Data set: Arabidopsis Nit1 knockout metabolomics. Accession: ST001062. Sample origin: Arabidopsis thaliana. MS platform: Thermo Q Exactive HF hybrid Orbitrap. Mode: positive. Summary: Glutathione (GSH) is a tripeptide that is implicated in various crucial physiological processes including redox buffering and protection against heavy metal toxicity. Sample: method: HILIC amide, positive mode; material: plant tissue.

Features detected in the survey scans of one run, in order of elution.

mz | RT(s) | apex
539.1770 | 394 | 1.4e6
262.1189 | 394 | 1.2e6
356.1454 | 394 | 1.1e6
73.0649 | 394 | 1.1e6
494.1187 | 394 | 8.3e6
96.0809 | 394 | 4.9e6
381.1403 | 394 | 4.6e6
184.1156 | 394 | 4.4e6
234.0983 | 394 | 3.2e6
138.1278 | 394 | 2.9e6
185.1234 | 394 | 2.6e6
136.1122 | 394 | 2.3e6
103.5382 | 394 | 2.0e6
103.5404 | 394 | 1.2e6
63.0258 | 394 | 1.1e6
134.0965 | 394 | 1.0e6
382.1725 | 395 | 1.1e6
358.1500 | 396 | 5.5e6
179.1068 | 396 | 3.6e6
163.1119 | 396 | 1.5e6
339.1191 | 397 | 7.7e6
443.2980 | 397 | 7.5e6
164.1105 | 397 | 6.7e6
355.1179 | 397 | 2.6e6
402.1399 | 397 | 2.1e6
369.1083 | 397 | 1.4e6
525.1810 | 397 | 1.3e6
325.1073 | 397 | 1.2e6
490.1925 | 397 | 1.1e6
222.0433 | 397 | 1.2e6
458.1297 | 397 | 9.8e5
193.0499 | 398 | 1.0e6
480.1691 | 398 | 1.4e6
486.1611 | 398 | 1.1e6
256.1392 | 399 | 2.3e6
198.0874 | 399 | 1.7e6
84.9114 | 399 | 1.5e6
239.1127 | 399 | 1.2e6
373.1288 | 399 | 1.0e6
231.1340 | 399 | 1.0e6
352.1606 | 399 | 5.9e6
161.0632 | 399 | 4.0e6
210.0611 | 399 | 2.8e6
395.1916 | 399 | 2.7e6
611.1612 | 399 | 2.3e6
176.0742 | 399 | 2.0e6
174.0221 | 399 | 1.8e6
305.0869 | 399 | 1.7e6
225.0759 | 399 | 1.4e6
362.1089 | 399 | 1.4e6
132.0843 | 399 | 1.3e6
358.1136 | 399 | 1.3e6
130.0864 | 399 | 1.3e6
111.0918 | 399 | 1.2e6
205.0345 | 399 | 1.1e6
192.0505 | 399 | 1.0e6
84.0809 | 399 | 1.0e6
144.0657 | 399 | 1.0e6
160.0606 | 399 | 9.8e5
145.1085 | 400 | 6.3e6
146.0602 | 400 | 5.2e6
241.0821 | 400 | 5.2e6
303.1455 | 400 | 4.1e6
265.1121 | 400 | 3.8e6
199.0635 | 400 | 2.8e6
185.0447 | 400 | 2.5e6
91.0309 | 400 | 2.4e6
240.1015 | 400 | 2.4e6
170.1177 | 400 | 1.7e6
386.1450 | 400 | 1.7e6
373.1464 | 400 | 1.5e6
81.0340 | 400 | 1.5e6
240.1456 | 400 | 1.5e6
190.1076 | 400 | 1.5e6
741.2243 | 400 | 1.2e6
311.0768 | 400 | 1.2e6
431.0017 | 400 | 8.0e6
332.1344 | 400 | 5.8e6
524.1778 | 400 | 4.4e6
91.0290 | 400 | 3.9e6
118.0863 | 400 | 3.1e6
471.1768 | 400 | 2.2e6
329.0874 | 400 | 1.6e6
391.1345 | 400 | 1.5e6
378.1401 | 400 | 1.5e6
588.2661 | 400 | 1.2e6
454.2290 | 400 | 9.5e5
98.0368 | 400 | 9.5e5
130.0500 | 400 | 2.6e6
412.2182 | 400 | 1.7e6
232.0640 | 400 | 1.5e6
335.0610 | 400 | 9.9e5
212.1284 | 401 | 5.5e6
230.1525 | 401 | 2.8e6
183.1494 | 401 | 1.6e6
130.5989 | 401 | 1.3e6
84.0445 | 401 | 1.1e6
100.1122 | 401 | 1.1e6
424.2115 | 401 | 6.1e6
260.1906 | 401 | 2.6e6
